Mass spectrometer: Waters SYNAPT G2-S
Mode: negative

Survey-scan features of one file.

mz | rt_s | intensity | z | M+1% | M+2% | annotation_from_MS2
285.133 | 202 | 2.7e3 | - | - | - |
459.149 | 205 | 7.5e3 | - | - | - |
449.201 | 205 | 4.6e3 | 1 | 17 | - |
299.160 | 205 | 3.3e3 | - | - | - |
383.132 | 205 | 3.0e3 | 1 | 20 | - |
215.001 | 209 | 1.6e5 | 1 | 7 | - | C8H7O5S-
361.149 | 209 | 1.0e4 | 1 | 16 | - |
453.174 | 209 | 1.8e3 | - | - | - |
135.045 | 213 | 3.7e4 | - | - | - |
197.082 | 213 | 2.7e4 | - | - | - | C10H13O4-
219.063 | 213 | 1.9e4 | - | - | - |
248.095 | 213 | 9.3e3 | - | - | - |
153.092 | 213 | 8.3e3 | - | - | - |
379.102 | 213 | 3.3e3 | - | - | - |
425.180 | 213 | 3.1e3 | - | - | - |
385.184 | 213 | 2.8e3 | - | - | - |
185.082 | 213 | 2.7e3 | - | - | - |
269.139 | 213 | 2.6e3 | - | - | - |
258.134 | 213 | 2.3e3 | - | - | - |
269.150 | 217 | 5.1e3 | - | - | - |
309.054 | 217 | 4.6e3 | - | - | - |
245.138 | 217 | 3.4e3 | - | - | - |
331.120 | 217 | 1.8e3 | - | - | - |
257.150 | 222 | 3.4e4 | - | - | - |
313.092 | 222 | 2.5e4 | - | - | - |
335.074 | 222 | 1.2e4 | - | - | - |
273.007 | 222 | 9.4e3 | - | - | - |
243.123 | 222 | 8.7e3 | - | - | - |
343.139 | 222 | 4.5e3 | 1 | 16 | - |
207.064 | 222 | 4.2e3 | - | - | - |
387.201 | 222 | 3.2e3 | - | - | - |
203.071 | 222 | 3.1e3 | - | - | - |
193.050 | 225 | 8.7e3 | - | - | - |
367.102 | 225 | 6.6e3 | - | - | - |
495.222 | 225 | 2.8e3 | - | - | - |
253.106 | 225 | 2.0e3 | - | - | - |
385.168 | 230 | 2.9e4 | - | - | - |
459.149 | 230 | 2.4e4 | - | - | - |
325.092 | 230 | 1.9e4 | - | - | - | C15H17O8-
481.132 | 230 | 1.1e4 | 1 | 20 | - |
393.079 | 230 | 6.5e3 | - | - | - |
222.974 | 230 | 5.9e3 | - | - | - |
447.222 | 230 | 3.4e3 | 1 | 23 | - |
283.118 | 230 | 3.1e3 | - | - | - |
313.165 | 230 | 1.9e3 | - | - | - |
199.007 | 233 | 4.5e4 | - | - | - |
229.017 | 233 | 2.3e4 | - | - | - |
453.139 | 233 | 6.4e3 | - | - | - |
399.165 | 233 | 3.6e3 | - | - | - |
289.165 | 233 | 3.1e3 | - | - | - |
263.091 | 233 | 2.9e3 | - | - | - |
311.149 | 233 | 2.4e3 | - | - | - |
241.108 | 233 | 2.3e3 | 1 | 16 | - |
245.139 | 233 | 2.2e3 | - | - | - |
359.134 | 237 | 2.9e4 | - | - | - |
183.102 | 237 | 1.6e4 | 1 | 12 | - |
427.121 | 237 | 1.1e4 | - | - | - |
425.144 | 237 | 7.3e3 | - | - | - |
363.165 | 237 | 4.4e3 | - | - | - |
447.125 | 237 | 2.5e3 | - | - | - |
457.134 | 237 | 2.1e3 | - | - | - |
495.108 | 237 | 2.1e3 | - | - | - |
217.018 | 242 | 9.2e4 | 1 | 7 | 5 | C8H9O5S-
137.061 | 242 | 7.6e3 | - | - | - |
273.044 | 242 | 6.1e3 | - | - | - |
447.092 | 245 | 4.6e4 | - | - | - | C21H19O11-
383.171 | 245 | 4.8e3 | - | - | - |
449.202 | 245 | 4.4e3 | 1 | 24 | - |
287.150 | 245 | 2.4e3 | - | - | - |
401.181 | 245 | 2.2e3 | - | - | - |
247.155 | 250 | 7.6e3 | 1 | 14 | - |
265.107 | 250 | 3.5e3 | 1 | 22 | - |
242.997 | 250 | 2.2e3 | - | - | - |
187.098 | 253 | 8.9e4 | 1 | 8 | - | C9H15O4-
209.080 | 253 | 4.7e4 | - | - | - | C9H14NaO4-
125.097 | 253 | 1.5e4 | - | - | - |
525.233 | 253 | 9.3e3 | - | - | - |
277.067 | 253 | 5.5e3 | - | - | - |
447.186 | 253 | 4.6e3 | 1 | 22 | - |
169.087 | 253 | 2.0e3 | - | - | - |
485.166 | 258 | 3.1e4 | - | - | - |
507.147 | 258 | 7.9e3 | 1 | 27 | - |
433.207 | 258 | 1.8e3 | - | - | - |
527.248 | 262 | 1.3e4 | - | - | - |
373.150 | 262 | 3.9e3 | - | - | - |
396.111 | 262 | 2.3e3 | - | - | - |
481.244 | 262 | 2.3e3 | - | - | - |
283.028 | 262 | 2.2e3 | - | - | - |
183.102 | 265 | 4.7e3 | - | - | - |
243.124 | 265 | 3.9e3 | - | - | - |
427.122 | 265 | 3.0e3 | - | - | - |
153.092 | 265 | 3.0e3 | - | - | - |
364.049 | 265 | 1.8e3 | - | - | - |
269.151 | 270 | 4.4e5 | 1 | 12 | 1 | C13H21N2O4-
495.223 | 270 | 3.4e4 | - | - | - |
337.138 | 270 | 2.4e4 | - | - | - | C14H22N2NaO6-
145.062 | 270 | 8.1e3 | - | - | - |
361.150 | 270 | 5.5e3 | 1 | 17 | - |
368.068 | 270 | 2.3e3 | - | - | - |
411.201 | 270 | 2.3e3 | - | - | - |
345.155 | 273 | 3.4e6 | 1 | 15 | 2 |
413.142 | 273 | 6.3e4 | 1 | 16 | - | C17H26NaO10-
405.176 | 273 | 4.8e4 | 1 | 17 | - |
715.303 | 273 | 2.6e4 | - | - | - |
485.166 | 273 | 2.0e4 | - | - | - |
445.079 | 273 | 1.1e4 | 1 | 32 | - |
285.134 | 273 | 3.6e3 | - | - | - |
327.145 | 273 | 3.2e3 | - | - | - |
429.212 | 273 | 2.9e3 | - | - | - |
267.122 | 278 | 9.0e3 | - | - | - | C12H20NaO5-
327.108 | 278 | 9.0e3 | - | - | - |
385.186 | 278 | 5.5e3 | - | - | - |
227.129 | 278 | 4.8e3 | - | - | - |
427.158 | 278 | 3.5e3 | 1 | 21 | - |
445.207 | 278 | 3.2e3 | - | - | - |
395.096 | 278 | 2.3e3 | - | - | - |
385.168 | 278 | 2.0e3 | - | - | - |
193.050 | 278 | 1.9e3 | - | - | - |
383.152 | 282 | 1.1e4 | - | - | - |
273.043 | 282 | 8.3e3 | - | - | - | C11H13O6S-
201.023 | 282 | 6.1e3 | - | - | - |
385.113 | 282 | 4.9e3 | - | - | - |
385.149 | 282 | 2.0e3 | - | - | - |
185.118 | 282 | 1.8e3 | - | - | - |
319.190 | 286 | 8.3e4 | - | - | - |
217.017 | 286 | 9.1e3 | - | - | - | C8H9O5S-
399.183 | 286 | 3.2e3 | - | - | - |
363.165 | 286 | 2.8e3 | - | - | - |
269.139 | 286 | 1.9e3 | - | - | - |
345.154 | 290 | 1.4e6 | 1 | 13 | 2 | C16H25O8-
413.141 | 290 | 9.2e4 | 1 | 16 | 3 | C17H26NaO10-
781.283 | 290 | 1.5e4 | 1 | 29 | - |
509.237 | 290 | 9.1e3 | 1 | 26 | - |
481.128 | 290 | 8.8e3 | 1 | 21 | - |
444.071 | 290 | 5.5e3 | - | - | - |
199.097 | 290 | 4.4e3 | - | - | - |
429.108 | 290 | 4.2e3 | - | - | - |
549.115 | 290 | 4.1e3 | 1 | 22 | - |
490.076 | 290 | 2.9e3 | - | - | - |
403.113 | 290 | 2.8e3 | - | - | - |
494.053 | 290 | 2.4e3 | - | - | - |
367.137 | 290 | 1.9e3 | - | - | - |
389.089 | 293 | 6.8e4 | 1 | 17 | - |
411.071 | 293 | 1.3e4 | - | - | - |
383.170 | 298 | 3.7e3 | - | - | - |
145.931 | 298 | 2.4e3 | - | - | - |
385.186 | 302 | 8.1e3 | - | - | - |
174.956 | 302 | 4.4e3 | - | - | - |
381.136 | 302 | 3.9e3 | - | - | - |
513.232 | 302 | 2.7e3 | - | - | - |
398.127 | 302 | 2.2e3 | 1 | 30 | - |
243.124 | 306 | 2.0e4 | 1 | 13 | - | C12H19O5-
425.181 | 306 | 1.0e4 | 1 | 17 | - |
229.017 | 306 | 3.0e3 | - | - | - |
265.105 | 310 | 1.1e4 | 1 | 15 | - |
477.103 | 310 | 1.0e4 | - | - | - |
455.155 | 310 | 6.2e3 | - | - | - |
499.085 | 310 | 3.8e3 | 1 | 33 | - |
477.138 | 310 | 2.0e3 | - | - | - |
393.238 | 314 | 2.3e3 | - | - | - |
239.903 | 314 | 2.3e3 | 1 | 15 | - |
448.160 | 318 | 5.9e3 | - | - | - |
447.223 | 318 | 1.8e3 | - | - | - |
437.107 | 321 | 5.2e3 | - | - | - |
273.171 | 326 | 5.7e3 | - | - | - |
405.176 | 326 | 2.7e3 | - | - | - |
112.986 | 326 | 2.5e3 | - | - | - |
199.098 | 330 | 1.2e4 | - | - | - |
185.118 | 330 | 1.1e4 | - | - | - |
221.080 | 330 | 8.2e3 | - | - | - |
495.224 | 330 | 1.8e3 | - | - | - |
451.123 | 334 | 2.1e3 | - | - | - |
375.166 | 334 | 2.0e3 | - | - | - |
219.066 | 334 | 1.8e3 | - | - | - |
439.160 | 338 | 1.6e5 | 1 | 18 | - | C21H27O10-
461.142 | 338 | 3.9e4 | - | - | - |
339.108 | 338 | 8.1e3 | - | - | - |
529.129 | 338 | 6.4e3 | - | - | - |
473.144 | 338 | 5.8e3 | - | - | - |
243.033 | 343 | 2.1e4 | - | - | - |
449.202 | 343 | 1.2e4 | - | - | - |
435.223 | 343 | 4.2e3 | - | - | - |
471.183 | 343 | 3.3e3 | - | - | - |
377.182 | 343 | 2.9e3 | - | - | - |
383.169 | 346 | 1.5e4 | - | - | - |
400.142 | 346 | 3.7e3 | - | - | - |
451.157 | 346 | 2.3e3 | - | - | - |
385.185 | 346 | 2.0e3 | - | - | - |
369.063 | 346 | 1.8e3 | - | - | - |
347.170 | 349 | 1.3e4 | - | - | - |
155.108 | 349 | 3.9e3 | - | - | - |
401.144 | 349 | 2.4e3 | 1 | 23 | - |
473.238 | 349 | 2.1e3 | - | - | - |
198.113 | 354 | 2.5e4 | - | - | - |
243.123 | 354 | 1.3e4 | - | - | - |
403.160 | 354 | 7.1e3 | - | - | - |
401.180 | 354 | 6.8e3 | 1 | 19 | - |
305.100 | 354 | 5.9e3 | - | - | - |
265.106 | 354 | 5.4e3 | - | - | - |
287.149 | 354 | 4.8e3 | - | - | - |
199.134 | 354 | 3.7e3 | - | - | - |
409.148 | 354 | 3.1e3 | - | - | - |
397.185 | 354 | 2.2e3 | - | - | - |
469.168 | 354 | 2.0e3 | - | - | - |
541.264 | 358 | 6.3e4 | 1 | 29 | 6 |
495.222 | 358 | 4.8e4 | - | - | - |
345.155 | 358 | 2.0e4 | - | - | - |
199.097 | 358 | 1.7e4 | - | - | - |
259.154 | 358 | 2.0e3 | - | - | - |
245.139 | 358 | 2.0e3 | - | - | - |
162.023 | 358 | 1.8e3 | - | - | - |
445.207 | 363 | 3.3e4 | 1 | 20 | - |
317.123 | 363 | 7.9e3 | - | - | - |
609.251 | 363 | 6.2e3 | - | - | - |
297.134 | 363 | 5.2e3 | - | - | - |
381.137 | 363 | 3.8e3 | - | - | - |
361.150 | 363 | 3.1e3 | - | - | - |
443.191 | 363 | 2.3e3 | - | - | - |
357.190 | 363 | 2.3e3 | - | - | - |
281.103 | 363 | 2.3e3 | - | - | - |
413.143 | 363 | 2.2e3 | - | - | - |
449.142 | 363 | 2.1e3 | - | - | - |
289.106 | 363 | 1.8e3 | - | - | - |
503.191 | 366 | 1.4e5 | - | - | - |
439.160 | 366 | 2.2e4 | - | - | - |
411.201 | 366 | 2.2e4 | 1 | 22 | - |
431.228 | 366 | 1.6e4 | - | - | - |
453.175 | 366 | 1.3e4 | 1 | 23 | - |
509.237 | 366 | 1.2e4 | 1 | 30 | - |
411.164 | 366 | 5.9e3 | 1 | 33 | - |
475.217 | 366 | 4.1e3 | 1 | 27 | - |
507.148 | 366 | 3.2e3 | - | - | - |
479.191 | 366 | 2.9e3 | - | - | - |
425.143 | 366 | 2.2e3 | - | - | - |
201.113 | 371 | 4.5e4 | - | - | - |
383.153 | 371 | 4.1e4 | - | - | - |
431.191 | 371 | 1.9e4 | 1 | 19 | - |
223.096 | 371 | 1.5e4 | - | - | - |
167.108 | 371 | 1.4e4 | - | - | - |
497.237 | 371 | 1.2e4 | - | - | - |
403.196 | 371 | 5.6e3 | 1 | 19 | - |
537.232 | 371 | 5.2e3 | 1 | 39 | - |
527.285 | 371 | 3.7e3 | - | - | - |
385.150 | 371 | 3.5e3 | 1 | 25 | - |
387.201 | 371 | 3.5e3 | - | - | - |
261.075 | 371 | 3.3e3 | - | - | - |
179.108 | 371 | 2.6e3 | - | - | - |
377.180 | 371 | 2.4e3 | - | - | - |
185.118 | 371 | 1.9e3 | - | - | - |
389.181 | 374 | 3.7e4 | 1 | 19 | - |
462.176 | 374 | 3.5e4 | - | - | - |
509.274 | 374 | 1.4e4 | - | - | - |
246.075 | 374 | 6.2e3 | 2 | 26 | - |
213.149 | 374 | 3.7e3 | - | - | - |
267.123 | 374 | 3.7e3 | - | - | - |
457.168 | 374 | 3.1e3 | - | - | - |
355.176 | 374 | 2.6e3 | - | - | - |
447.222 | 374 | 2.0e3 | 1 | 30 | - |
433.207 | 378 | 2.2e5 | - | - | - | C20H33O10-
213.113 | 378 | 1.3e5 | - | - | - |
525.269 | 378 | 3.8e4 | 1 | 28 | - |
455.189 | 378 | 3.7e4 | - | - | - |
235.095 | 378 | 3.2e4 | 1 | 15 | - |
287.150 | 378 | 7.3e3 | - | - | - |
448.160 | 378 | 7.0e3 | - | - | - |
593.256 | 378 | 3.1e3 | - | - | - |
425.180 | 378 | 2.8e3 | - | - | - |
211.134 | 378 | 2.0e3 | - | - | - |
539.249 | 383 | 1.6e5 | 1 | 26 | - |
387.165 | 383 | 2.5e4 | 1 | 20 | - |
511.253 | 383 | 2.0e4 | 1 | 27 | - | C26H39O10-
509.237 | 383 | 1.4e4 | 1 | 35 | - |
523.253 | 383 | 6.7e3 | - | - | - |
547.216 | 383 | 5.2e3 | - | - | - |
319.140 | 383 | 3.4e3 | - | - | - |
333.206 | 383 | 3.3e3 | - | - | - |
415.233 | 383 | 3.2e3 | - | - | - |
577.225 | 383 | 3.0e3 | - | - | - |
297.170 | 383 | 2.8e3 | - | - | - |
579.240 | 383 | 2.7e3 | - | - | - |
299.150 | 383 | 2.3e3 | - | - | - |
359.207 | 383 | 2.3e3 | - | - | - |
491.212 | 383 | 2.1e3 | - | - | - |
481.243 | 386 | 2.2e5 | 1 | 24 | - | C25H37O9-
352.085 | 386 | 5.7e4 | - | - | - | C16H18NO6S-
341.124 | 386 | 5.2e4 | 1 | 17 | - |
464.301 | 386 | 5.2e4 | - | - | - |
366.101 | 386 | 2.3e4 | 1 | 18 | - |
409.111 | 386 | 1.9e4 | - | - | - |
477.233 | 386 | 1.7e4 | - | - | - |
165.092 | 386 | 1.6e4 | - | - | - |
549.230 | 386 | 1.6e4 | - | - | - |
272.129 | 386 | 1.6e4 | 1 | 19 | - |
183.103 | 386 | 9.0e3 | - | - | - |
273.170 | 386 | 5.7e3 | - | - | - |
295.154 | 386 | 4.8e3 | - | - | - |
311.150 | 386 | 4.8e3 | - | - | - |
459.222 | 386 | 4.7e3 | 1 | 23 | - |
257.139 | 386 | 4.2e3 | - | - | - |
499.215 | 386 | 3.6e3 | - | - | - |
467.154 | 386 | 3.0e3 | - | - | - |
291.123 | 386 | 2.3e3 | - | - | - |
533.292 | 386 | 1.9e3 | - | - | - |
359.170 | 386 | 1.8e3 | - | - | - |
175.025 | 391 | 3.7e4 | 1 | 8 | - |
385.168 | 391 | 2.0e4 | 1 | 22 | - |
407.280 | 391 | 2.0e4 | - | - | - | C24H39O5-
477.211 | 391 | 7.3e3 | - | - | - |
269.139 | 391 | 4.9e3 | - | - | - |
523.217 | 391 | 4.8e3 | - | - | - |
247.095 | 391 | 4.6e3 | - | - | - |
397.147 | 391 | 4.6e3 | - | - | - |
347.186 | 391 | 4.5e3 | - | - | - |
474.176 | 391 | 4.3e3 | - | - | - |
439.161 | 391 | 3.3e3 | - | - | - |
463.253 | 391 | 2.4e3 | - | - | - |
461.144 | 391 | 2.2e3 | - | - | - |
327.217 | 391 | 2.0e3 | - | - | - |
485.237 | 391 | 1.9e3 | 1 | 33 | - |
343.139 | 395 | 1.8e5 | 1 | 14 | 3 |
479.227 | 395 | 7.8e4 | 1 | 1 | - |
329.160 | 395 | 5.4e4 | 1 | 16 | - |
411.126 | 395 | 4.3e4 | 1 | 17 | - |
389.181 | 395 | 3.8e4 | 1 | 18 | - |
113.024 | 395 | 3.1e4 | 1 | 6 | - |
167.108 | 395 | 2.6e4 | - | - | - |
313.165 | 395 | 1.1e4 | - | - | - |
505.264 | 395 | 8.1e3 | 1 | 32 | - |
640.332 | 395 | 5.7e3 | - | - | - |
412.205 | 395 | 4.8e3 | - | - | - |
369.173 | 395 | 4.6e3 | - | - | - |
413.180 | 395 | 4.2e3 | 1 | 27 | - |
387.238 | 395 | 3.1e3 | - | - | - |
581.259 | 395 | 2.3e3 | - | - | - |
471.223 | 395 | 2.2e3 | - | - | - |
405.176 | 395 | 2.0e3 | - | - | - |
103.004 | 395 | 1.8e3 | - | - | - |
275.090 | 400 | 9.6e3 | - | - | - |
507.222 | 400 | 8.1e3 | - | - | - |
437.180 | 400 | 6.7e3 | - | - | - |
523.253 | 400 | 6.0e3 | - | - | - |
643.368 | 400 | 5.0e3 | - | - | - |
529.264 | 400 | 4.9e3 | - | - | - |
567.280 | 400 | 3.3e3 | - | - | - |
181.123 | 400 | 2.7e3 | - | - | - |
349.201 | 400 | 2.4e3 | - | - | - |
237.112 | 400 | 2.3e3 | - | - | - |
231.051 | 400 | 2.3e3 | - | - | - |
427.196 | 403 | 2.7e4 | 1 | 23 | - |
461.220 | 403 | 2.1e4 | - | - | - |
415.197 | 403 | 2.1e4 | 1 | 20 | - |
227.129 | 403 | 1.7e4 | 1 | 15 | - |
487.254 | 403 | 1.7e4 | 1 | 25 | - |
526.247 | 403 | 1.7e4 | 1 | 44 | - |
249.112 | 403 | 1.2e4 | - | - | - |
215.129 | 403 | 7.0e3 | - | - | - |
413.217 | 403 | 6.1e3 | 1 | 22 | - |
495.185 | 403 | 5.2e3 | - | - | - |
441.175 | 403 | 4.8e3 | - | - | - |
527.285 | 403 | 4.2e3 | - | - | - |
343.212 | 403 | 3.4e3 | - | - | - |
315.181 | 403 | 3.4e3 | - | - | - |
283.191 | 403 | 2.9e3 | - | - | - |
462.284 | 403 | 2.4e3 | - | - | - |
271.155 | 407 | 5.4e4 | - | - | - | C14H23O5-
435.223 | 407 | 3.7e4 | - | - | - |
225.113 | 407 | 2.0e4 | - | - | - | C12H17O4-
293.137 | 407 | 1.5e4 | - | - | - | C14H22NaO5-
481.207 | 407 | 1.4e4 | - | - | - |
457.205 | 407 | 8.1e3 | 1 | 24 | - |
497.239 | 407 | 6.0e3 | - | - | - |
269.139 | 407 | 4.6e3 | - | - | - |
267.160 | 407 | 2.8e3 | - | - | - |
611.343 | 407 | 2.0e3 | - | - | - |
509.274 | 411 | 3.9e4 | 1 | 28 | - |
429.212 | 411 | 2.2e4 | 1 | 27 | - |
613.357 | 411 | 1.5e4 | - | - | - |
565.300 | 411 | 9.5e3 | - | - | - |
577.262 | 411 | 4.6e3 | - | - | - |
488.191 | 411 | 3.8e3 | - | - | - |
507.260 | 411 | 2.5e3 | - | - | - |
497.201 | 411 | 2.4e3 | 1 | 21 | - |
419.191 | 411 | 2.2e3 | - | - | - |
311.168 | 411 | 1.9e3 | - | - | - |
251.166 | 411 | 1.9e3 | - | - | - |
567.316 | 415 | 1.1e5 | 1 | 28 | - |
463.233 | 415 | 2.7e4 | 1 | 30 | - |
429.175 | 415 | 2.4e4 | 1 | 22 | - |
589.298 | 415 | 1.7e4 | - | - | - |
411.201 | 415 | 1.4e4 | - | - | - |
583.311 | 415 | 1.3e4 | 1 | 31 | - |
469.225 | 415 | 7.5e3 | 1 | 27 | - |
298.145 | 415 | 6.4e3 | - | - | - |
495.222 | 415 | 5.7e3 | - | - | - |
339.181 | 415 | 4.9e3 | - | - | - |
467.264 | 415 | 4.3e3 | - | - | - |
213.150 | 415 | 4.0e3 | - | - | - |
329.196 | 415 | 3.9e3 | - | - | - |
531.219 | 415 | 3.4e3 | - | - | - |
431.226 | 415 | 2.7e3 | - | - | - |
